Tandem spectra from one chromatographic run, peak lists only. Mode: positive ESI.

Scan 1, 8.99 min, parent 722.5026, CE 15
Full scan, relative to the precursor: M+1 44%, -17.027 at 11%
Peak m/z,intensity
164.9208,49
170.0309,63
223.1854,59
224.0353,61
228.0375,53
243.1200,100
247.2113,67
260.8639,49
296.0093,63
401.6749,57
406.8386,63
432.0807,51
461.8654,53
524.8703,65
532.0377,51
537.0858,49
548.1364,51
589.4125,49
688.6923,73
690.4204,65
720.9097,57
722.5074,70

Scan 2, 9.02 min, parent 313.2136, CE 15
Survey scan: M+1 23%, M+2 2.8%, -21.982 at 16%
Peak m/z,intensity
136.9870,8
163.0123,6
173.0314,7
183.0824,9
190.1136,6
229.1059,5
257.8377,8
272.1489,6
289.8369,5
295.3122,7
313.2129,100

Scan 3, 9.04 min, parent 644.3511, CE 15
Peak m/z,intensity
131.0816,14
147.0776,7
170.0877,12
215.9434,10
301.1754,12
310.8395,9
325.1344,8
343.0328,8
366.8174,10
367.7849,9
372.8008,10
396.8003,12
461.9598,10
462.8146,9
463.1580,13
466.6508,13
518.3199,8
551.3101,11
554.2925,8
583.4347,11
611.3397,12
644.3486,100

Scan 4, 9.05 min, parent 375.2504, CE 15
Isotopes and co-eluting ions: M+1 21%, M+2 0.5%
Peak m/z,intensity
146.0942,4
159.9048,3
172.0902,4
176.1470,4
189.0500,5
194.0166,2
196.1209,4
198.0465,2
223.9127,3
249.1069,3
259.1634,2
269.0001,6
302.8075,5
318.1693,3
329.1196,2
360.2578,2
364.7724,10
375.2519,100

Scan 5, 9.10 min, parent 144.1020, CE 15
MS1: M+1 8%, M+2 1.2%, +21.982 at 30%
Peak m/z,intensity
102.0550,20
144.0987,27
144.1038,100

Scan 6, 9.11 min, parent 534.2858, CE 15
Peak m/z,intensity
119.0080,65
121.0641,46
128.9510,56
184.8882,69
196.9881,50
200.8595,58
210.1803,46
226.8268,48
264.1712,40
296.2908,100
306.8581,42
315.2066,42
317.2662,40
362.7643,54
367.1909,56
371.6516,75
385.1774,65
391.1927,46
416.0181,56
448.8820,62
463.2444,44
519.3553,50

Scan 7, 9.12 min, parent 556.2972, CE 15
Peak m/z,intensity
133.1014,21
158.9614,28
158.9662,24
176.0315,74
186.9091,40
200.8689,32
216.8351,24
226.9542,39
227.2000,100
265.1417,32
266.8740,24
281.8639,28
317.1294,22
382.8308,25
405.7691,24
423.8148,35
435.2702,24
442.7672,26
448.7430,37
453.0128,23
455.8741,46
543.3187,53

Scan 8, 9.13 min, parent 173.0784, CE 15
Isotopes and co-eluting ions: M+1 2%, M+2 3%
Peak m/z,intensity
130.0664,100
131.0616,27
131.0879,21
154.1222,19
157.0879,27
158.0942,19
158.1008,19
159.0961,31
161.0935,36

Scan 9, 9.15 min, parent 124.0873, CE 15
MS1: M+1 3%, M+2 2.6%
Peak m/z,intensity
100.0717,46
100.0969,100
107.0251,46
107.1071,37
107.9942,49
110.9463,80
111.0433,71
112.1233,54
113.0809,37
115.0588,34
115.9364,66
117.9420,63
118.0655,49
118.9826,51
119.9962,44
121.8539,51
122.0930,71

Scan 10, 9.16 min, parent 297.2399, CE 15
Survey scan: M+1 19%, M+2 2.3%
Peak m/z,intensity
119.0870,12
128.0516,12
135.0192,21
162.9214,11
186.9308,42
211.1116,11
214.9182,9
215.8901,12
239.1061,12
259.1907,13
282.8737,15
297.2395,100

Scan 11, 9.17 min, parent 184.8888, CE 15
Peak m/z,intensity
107.0610,100
112.0869,62
115.0550,59
130.0652,62
140.0546,59
171.0906,76

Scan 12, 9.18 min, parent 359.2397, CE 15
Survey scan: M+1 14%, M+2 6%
Peak m/z,intensity
120.0334,5
126.0831,4
158.0623,13
164.9322,5
168.0467,7
184.8856,7
191.9592,5
245.0827,9
264.8607,6
271.1182,7
271.8257,4
291.1187,6
299.1878,6
302.1411,9
326.9641,6
338.7840,6
340.2779,5
344.8449,4
351.0946,8
355.2844,5
359.2402,100

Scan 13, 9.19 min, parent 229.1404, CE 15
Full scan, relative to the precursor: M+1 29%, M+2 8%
Peak m/z,intensity
103.0536,22
132.0467,23
134.1015,33
144.0828,34
148.0743,30
148.0874,36
149.0833,22
152.0605,36
161.0229,64
170.0801,39
171.1075,33
175.1259,26
182.0997,26
199.0888,100

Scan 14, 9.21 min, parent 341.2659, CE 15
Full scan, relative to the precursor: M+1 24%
Peak m/z,intensity
108.0310,5
116.0690,4
140.9701,8
141.0090,5
153.9019,5
156.0536,6
164.0352,6
172.2088,5
172.8102,5
187.1486,4
193.8163,5
194.9441,5
216.7583,11
224.1101,5
227.9286,4
232.1315,5
240.2346,7
242.1585,6
293.1099,5
332.8446,7
334.7852,8
341.2659,100

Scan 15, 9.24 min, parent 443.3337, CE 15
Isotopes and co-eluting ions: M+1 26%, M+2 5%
Peak m/z,intensity
125.0960,2
134.9571,2
142.9674,2
150.9657,1
154.9668,1
156.9860,2
165.0520,3
175.0805,1
182.8924,1
222.9083,2
240.8500,1
244.8892,1
245.0739,2
368.2240,2
382.7750,1
387.9752,2
406.1931,1
408.2638,2
425.2838,1
426.7550,1
443.3347,100

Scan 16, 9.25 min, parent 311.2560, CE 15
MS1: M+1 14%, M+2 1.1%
Peak m/z,intensity
109.1006,31
128.1642,15
140.0696,16
145.0885,19
149.0705,27
163.0987,23
173.0804,16
181.0630,34
184.8885,31
186.0166,28
195.0386,25
200.1140,43
205.0129,23
239.0048,21
240.1364,18
246.9724,27
255.1174,15
255.1352,25
273.1806,38
303.8320,64
311.2582,100

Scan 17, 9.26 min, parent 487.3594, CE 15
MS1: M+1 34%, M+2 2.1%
Peak m/z,intensity
121.0640,2
136.0485,1
184.8919,1
190.9222,2
222.9148,1
243.1174,2
244.8878,1
266.8663,1
310.8326,2
321.1289,1
322.8615,1
329.6885,2
352.1624,1
352.8086,1
356.2174,1
374.6742,1
382.8241,1
404.2504,1
436.3439,2
469.3117,2
476.7365,1
487.3592,100

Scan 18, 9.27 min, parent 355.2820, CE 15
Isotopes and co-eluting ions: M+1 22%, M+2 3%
Peak m/z,intensity
136.0472,3
159.1182,5
181.8256,6
193.0296,3
204.0596,4
209.1552,5
260.1757,4
271.9633,4
287.0902,4
287.6830,4
296.3283,5
297.1470,3
315.2207,8
326.0645,3
326.9666,4
355.2818,100

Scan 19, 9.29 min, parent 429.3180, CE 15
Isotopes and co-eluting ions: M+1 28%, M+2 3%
Peak m/z,intensity
118.1398,1
138.8736,1
150.0019,1
191.9490,1
326.0179,1
360.9352,1
421.8266,1
429.3181,100

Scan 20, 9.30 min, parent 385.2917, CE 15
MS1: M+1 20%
Peak m/z,intensity
184.8888,1
240.1908,1
254.9638,1
373.9242,1
385.2924,100

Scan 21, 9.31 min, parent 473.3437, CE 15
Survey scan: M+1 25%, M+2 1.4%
Peak m/z,intensity
120.0849,4
178.9811,5
186.8874,4
208.0234,5
208.9496,5
259.0526,7
279.1528,6
280.9605,5
308.2832,5
322.9221,3
327.2183,5
330.3822,3
348.8427,4
358.2799,6
389.9428,4
391.0009,4
434.2635,5
457.2477,5
459.2393,5
459.4482,5
466.4211,4
473.3449,100

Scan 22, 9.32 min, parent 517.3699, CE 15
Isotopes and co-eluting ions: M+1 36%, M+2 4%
Peak m/z,intensity
120.9896,19
184.8865,32
190.9689,8
191.0816,8
202.8867,27
217.0374,17
245.0781,11
250.9486,18
297.0081,8
329.1700,11
366.3817,11
385.1709,15
387.8109,16
388.8064,13
459.1686,19
501.3452,12
504.4229,12
511.8518,16
517.3696,100

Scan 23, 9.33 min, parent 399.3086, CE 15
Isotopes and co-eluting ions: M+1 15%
Peak m/z,intensity
118.0674,4
151.0769,12
202.9886,3
215.1260,5
218.0794,3
237.1412,4
248.1111,4
256.9143,6
284.2613,4
284.2687,10
291.1240,3
294.7728,5
296.2944,4
318.1110,5
332.1841,4
343.2202,3
343.8433,5
374.6559,4
375.9330,4
383.3123,3
396.3239,3
399.3073,100

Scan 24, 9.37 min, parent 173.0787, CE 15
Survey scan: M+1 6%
Peak m/z,intensity
101.0381,43
109.0762,28
118.0651,54
128.9770,37
158.0696,31
162.0912,100

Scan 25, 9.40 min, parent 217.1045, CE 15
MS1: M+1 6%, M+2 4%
Peak m/z,intensity
115.0574,31
116.0614,100
127.0127,31
128.0601,31
136.0880,31
143.0723,48
148.0831,25
159.0778,28
170.1052,46
172.1099,26
178.1341,23
189.1486,36
202.1620,31
217.1025,30

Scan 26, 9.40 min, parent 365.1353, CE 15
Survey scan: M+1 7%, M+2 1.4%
Peak m/z,intensity
121.1025,100
170.9398,69
184.1178,66
184.8884,72
252.1664,52
257.1713,97
267.1336,79
300.8836,52
308.1565,100
349.1522,83

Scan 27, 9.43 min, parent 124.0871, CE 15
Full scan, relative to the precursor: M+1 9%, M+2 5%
Peak m/z,intensity
104.9501,33
105.8682,28
106.1021,26
106.8878,28
108.9241,22
111.9295,30
112.9445,28
114.0230,28
115.9303,57
118.9785,45
124.0880,100

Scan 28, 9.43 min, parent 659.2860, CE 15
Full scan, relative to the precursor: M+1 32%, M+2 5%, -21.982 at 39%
Peak m/z,intensity
111.0103,29
156.0399,34
184.8947,83
205.9020,88
320.0898,36
345.7231,33
391.1063,33
395.4274,46
437.9812,41
462.2459,29
464.9992,31
474.2989,28
513.9456,31
517.5102,39
537.0235,30
552.2908,31
564.6084,29
581.9104,46
591.6002,31
615.9424,29
619.3579,34
659.2880,100

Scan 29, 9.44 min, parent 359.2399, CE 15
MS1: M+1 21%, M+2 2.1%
Peak m/z,intensity
142.0491,3
153.8771,3
172.0740,2
174.0975,2
187.1210,2
203.1100,2
241.0736,2
255.1697,2
275.0331,4
291.2569,2
295.1865,2
315.1723,4
324.3597,2
342.3453,3
345.0926,2
347.3516,2
359.2400,100

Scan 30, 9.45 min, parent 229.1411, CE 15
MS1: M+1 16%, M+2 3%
Peak m/z,intensity
106.0638,58
119.0853,30
121.0761,37
121.9443,24
124.0935,19
131.0817,27
141.0693,25
145.0893,28
148.0874,24
161.0976,41
173.1059,46
175.1216,32
176.1300,33
184.1152,18
187.1199,22
189.1085,53
190.1062,72
191.1063,52
201.1404,19
213.0596,19
214.1244,23
229.1425,100

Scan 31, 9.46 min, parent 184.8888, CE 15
Peak m/z,intensity
133.0748,31
145.0756,81
161.1097,32
171.0820,42
171.0946,100
172.0856,36

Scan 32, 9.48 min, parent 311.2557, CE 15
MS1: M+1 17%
Peak m/z,intensity
102.8982,6
126.0672,6
129.9785,7
141.0273,8
145.0907,7
147.1077,10
163.8478,21
186.2119,11
190.1052,8
194.0528,7
226.1187,8
228.8577,11
230.1323,7
234.0955,7
246.8329,7
271.0462,7
272.1736,7
283.1081,9
295.7943,7
299.1830,7
305.0493,7
311.2559,100

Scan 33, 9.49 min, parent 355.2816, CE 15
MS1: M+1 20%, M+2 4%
Peak m/z,intensity
115.8456,2
122.0584,2
122.0978,2
144.0805,1
158.0612,3
164.9317,1
172.0375,3
188.7809,3
252.1485,2
271.0139,1
296.1560,2
297.0971,2
301.1036,2
307.1761,2
317.1429,2
324.9927,2
327.1007,3
339.2629,2
350.0757,3
352.1767,2
352.2137,1
355.2812,100

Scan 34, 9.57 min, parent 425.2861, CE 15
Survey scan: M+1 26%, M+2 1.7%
Peak m/z,intensity
147.8472,3
158.9648,4
176.9866,2
222.9637,3
263.9971,12
270.0800,3
282.0441,3
316.1299,4
350.0508,3
352.1725,4
363.4498,3
366.3138,7
381.1987,4
382.3025,3
384.2213,3
385.1806,4
386.1816,4
392.8272,3
408.1338,4
418.4434,3
418.7684,6
425.2896,100

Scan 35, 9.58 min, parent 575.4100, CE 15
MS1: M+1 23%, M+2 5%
Peak m/z,intensity
135.1184,38
147.0034,23
151.0720,25
155.1130,15
264.8428,22
265.2514,15
287.0084,15
380.0728,15
388.1415,15
405.2283,15
416.9423,22
427.2682,48
458.7624,15
471.6621,15
508.3145,35
516.2917,24
520.4368,18
533.4050,22
545.3694,21
546.1080,25
553.1727,20
575.4181,100

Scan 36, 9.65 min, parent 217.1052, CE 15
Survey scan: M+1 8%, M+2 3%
Peak m/z,intensity
106.0623,43
115.0518,52
118.0649,38
132.0702,92
149.1041,50
158.0970,70
161.1103,43
173.1091,58
175.0382,100
175.1350,45
198.1367,52
217.1024,42

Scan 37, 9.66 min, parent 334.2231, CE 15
Peak m/z,intensity
105.0689,75
132.0317,52
160.0960,48
182.0716,35
262.1737,37
296.1522,52
334.2192,100

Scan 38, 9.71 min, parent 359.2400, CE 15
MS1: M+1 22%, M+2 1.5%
Peak m/z,intensity
117.0704,3
158.0310,5
159.0466,4
191.0913,4
259.0769,3
284.1345,4
331.1161,4
337.3363,4
341.2827,4
344.2280,4
359.2403,100

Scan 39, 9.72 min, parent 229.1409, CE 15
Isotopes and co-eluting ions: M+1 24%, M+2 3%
Peak m/z,intensity
107.0768,35
109.0783,33
124.0886,32
132.0793,38
134.0989,43
144.0828,32
146.0967,32
147.0918,28
148.0849,28
148.0895,53
148.1096,29
159.0905,63
159.9236,19
164.9855,19
169.0772,19
174.1306,24
190.1341,24
192.0803,18
197.0785,25
199.1473,24
199.1580,20
229.1422,100

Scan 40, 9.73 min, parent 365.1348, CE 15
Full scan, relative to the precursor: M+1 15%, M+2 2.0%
Peak m/z,intensity
126.9767,15
151.1227,15
164.9251,15
173.0271,19
183.1407,17
185.8972,33
215.0238,31
229.1967,27
234.1505,27
237.1197,27
301.1034,44
312.1745,20
325.2646,17
365.1306,100

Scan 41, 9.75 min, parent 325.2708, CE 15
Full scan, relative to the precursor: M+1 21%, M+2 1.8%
Peak m/z,intensity
112.0845,19
125.1144,26
126.8853,21
131.0629,19
136.0834,23
150.1343,19
164.8288,17
182.8731,30
186.9894,23
188.1203,17
191.8128,21
206.1911,17
209.1192,24
226.0879,20
229.0917,25
235.8122,19
268.9112,20
279.7059,42
280.2294,26
300.7537,29
316.3164,17
325.2676,100

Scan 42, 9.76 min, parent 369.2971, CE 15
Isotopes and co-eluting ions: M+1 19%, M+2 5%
Peak m/z,intensity
124.0217,10
151.0914,20
166.0944,9
207.0315,8
212.1269,14
230.1060,10
283.2599,14
285.8463,9
288.0468,14
290.1389,15
292.1336,14
300.9447,9
317.7189,13
324.0319,10
324.3263,9
328.8532,12
354.3157,25
369.2947,100
369.3016,73

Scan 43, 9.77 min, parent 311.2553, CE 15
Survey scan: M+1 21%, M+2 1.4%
Peak m/z,intensity
156.0235,48
174.0751,31
213.1552,29
235.2030,33
245.0335,31
245.0766,37
248.9909,33
267.1692,100
291.9117,27
311.2597,81

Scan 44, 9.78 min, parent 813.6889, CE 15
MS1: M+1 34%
Peak m/z,intensity
221.2217,4
237.2180,6
268.9172,5
318.9570,5
372.8641,3
422.8773,4
509.4475,6
514.4470,3
531.1331,4
544.5723,4
555.5798,4
566.7708,5
585.4725,6
585.4871,5
586.4924,5
640.4094,4
657.3904,5
663.7151,4
698.5117,4
732.0485,6
773.1631,4
813.6926,100

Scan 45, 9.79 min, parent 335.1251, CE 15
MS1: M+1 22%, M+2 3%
Peak m/z,intensity
198.9906,51
199.0966,65
200.8604,97
203.0585,38
252.9436,46
254.1405,51
267.1561,51
275.1991,46
276.1918,41
283.2449,70
284.1614,43
319.8931,89
335.1277,100

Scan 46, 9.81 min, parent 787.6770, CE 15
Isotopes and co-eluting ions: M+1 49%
Peak m/z,intensity
236.2298,9
240.0676,9
321.1646,13
335.9318,11
338.1698,9
357.9892,13
383.3135,11
429.8938,11
453.1970,9
493.4953,10
494.8331,10
511.4674,9
515.0765,9
554.4014,22
577.8345,16
582.2092,12
634.3887,9
642.0099,9
645.3116,12
757.5585,9
769.2352,10
787.6754,100

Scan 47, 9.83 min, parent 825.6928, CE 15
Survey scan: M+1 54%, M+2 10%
Peak m/z,intensity
229.2092,4
279.1512,4
308.7130,5
310.7267,5
347.1587,4
378.9403,6
390.8729,4
423.3213,3
500.2343,3
515.3607,5
523.1773,3
545.4460,3
547.4729,3
569.4507,4
603.6192,5
659.5700,3
692.6610,3
725.4000,3
748.7355,4
817.0635,5
819.7458,3
825.6909,100

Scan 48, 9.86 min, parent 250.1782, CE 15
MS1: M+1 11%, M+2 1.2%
Peak m/z,intensity
135.1174,41
143.0710,46
144.0796,43
147.0267,59
164.9504,49
168.0709,59
168.9106,57
175.0178,54
190.1316,70
195.1381,49
222.0899,70
239.1026,100

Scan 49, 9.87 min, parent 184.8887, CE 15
Peak m/z,intensity
129.0529,58
132.0794,100
144.1668,56
156.0836,88
170.0771,94
173.0988,67

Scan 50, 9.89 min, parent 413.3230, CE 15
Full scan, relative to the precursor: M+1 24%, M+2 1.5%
Peak m/z,intensity
101.0027,1
125.0957,2
140.8223,1
176.9425,1
222.1724,1
252.1877,2
268.7832,1
271.1469,1
276.8410,1
299.8384,1
313.1023,1
317.0462,1
317.7067,2
340.2207,2
345.0762,1
353.0522,1
354.8285,2
360.7051,1
370.6661,2
380.1816,2
411.2306,1
413.3227,100

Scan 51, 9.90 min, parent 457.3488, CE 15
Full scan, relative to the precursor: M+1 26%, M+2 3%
Peak m/z,intensity
161.9109,2
171.1943,5
184.9817,5
224.8736,3
241.1465,2
260.8645,2
262.0149,3
288.9280,2
292.0107,2
309.2658,3
310.3149,2
323.1214,2
351.8137,2
353.4334,2
356.2798,5
362.7503,2
396.9674,2
399.2349,2
404.8292,2
435.9738,3
457.3501,100

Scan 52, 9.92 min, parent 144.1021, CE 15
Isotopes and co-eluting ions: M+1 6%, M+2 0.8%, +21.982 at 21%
Peak m/z,intensity
103.9577,20
144.1014,100

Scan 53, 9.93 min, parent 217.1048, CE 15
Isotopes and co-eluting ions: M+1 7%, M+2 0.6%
Peak m/z,intensity
118.0672,74
121.0851,54
135.0677,71
145.1052,47
150.1002,46
176.0922,57
177.1523,100
203.2181,71
217.1048,66

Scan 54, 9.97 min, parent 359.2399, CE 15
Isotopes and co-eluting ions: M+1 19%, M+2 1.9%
Peak m/z,intensity
115.0541,6
241.2771,3
253.7612,5
263.9615,7
314.7693,4
359.2399,100

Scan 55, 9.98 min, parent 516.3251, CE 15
Peak m/z,intensity
263.1312,90
277.1127,60
281.0569,55
368.1937,47
393.0425,100
481.3474,40

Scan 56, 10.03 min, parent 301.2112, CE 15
Peak m/z,intensity
101.9730,50
111.0927,76
116.0526,59
123.0927,55
127.0940,45
128.1493,57
131.0752,100
134.0976,62
150.9760,45
151.1823,55
161.9369,50
180.9412,90
185.8883,55
186.8162,48
188.0958,48
191.1803,62
202.1377,45
237.0919,45
279.7801,45
282.8729,50
289.3541,52
299.6930,48

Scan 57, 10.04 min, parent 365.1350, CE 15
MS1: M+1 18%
Peak m/z,intensity
120.9237,38
124.1129,46
301.2061,100
350.1407,74
365.1346,95

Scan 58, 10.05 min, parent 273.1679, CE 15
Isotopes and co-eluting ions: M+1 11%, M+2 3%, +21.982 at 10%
Peak m/z,intensity
107.0763,10
155.0732,6
162.0622,7
175.0626,11
182.0701,13
183.0875,6
188.8873,7
190.1003,13
216.1359,6
229.1494,16
235.1281,15
257.2091,10
273.1671,100

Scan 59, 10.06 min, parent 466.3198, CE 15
Peak m/z,intensity
165.0434,53
227.2086,36
260.0332,29
280.9801,64
335.2523,29
343.6657,36
344.1895,100
380.0549,62
389.2766,35
419.4911,36
452.5219,25
456.3029,75

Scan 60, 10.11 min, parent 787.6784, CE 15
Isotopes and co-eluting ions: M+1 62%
Peak m/z,intensity
102.9258,4
205.8704,4
310.9096,7
311.0560,3
318.3445,8
385.0179,8
421.7144,6
489.3254,6
491.3777,5
514.3816,4
531.4333,6
556.1496,3
569.4484,7
577.5261,4
586.3138,6
616.4812,4
653.1018,3
685.0723,3
700.1643,8
715.0859,5
745.9995,4
787.6744,100

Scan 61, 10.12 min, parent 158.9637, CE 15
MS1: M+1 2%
Peak m/z,intensity
115.0541,34
120.0704,56
121.0718,38
132.0813,37
147.0920,100

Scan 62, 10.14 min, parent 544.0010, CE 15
Peak m/z,intensity
149.0436,38
169.9491,49
260.1759,37
274.9567,50
330.9892,44
349.1626,67
380.7934,38
388.3365,55
399.4328,62
403.2204,100
418.0326,58
425.8118,49
432.8784,38
435.2588,49
435.9602,66
446.1775,64
451.4847,71
477.3283,62
487.0294,39
488.0161,58
494.8283,38
544.0026,96

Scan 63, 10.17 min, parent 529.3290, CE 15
Peak m/z,intensity
121.8494,35
163.0239,12
255.7157,17
267.9140,16
329.1705,21
370.3110,21
463.1973,12
467.7363,17
487.0656,30
510.3055,20
529.3341,100

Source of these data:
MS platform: Waters SYNAPT G2-S
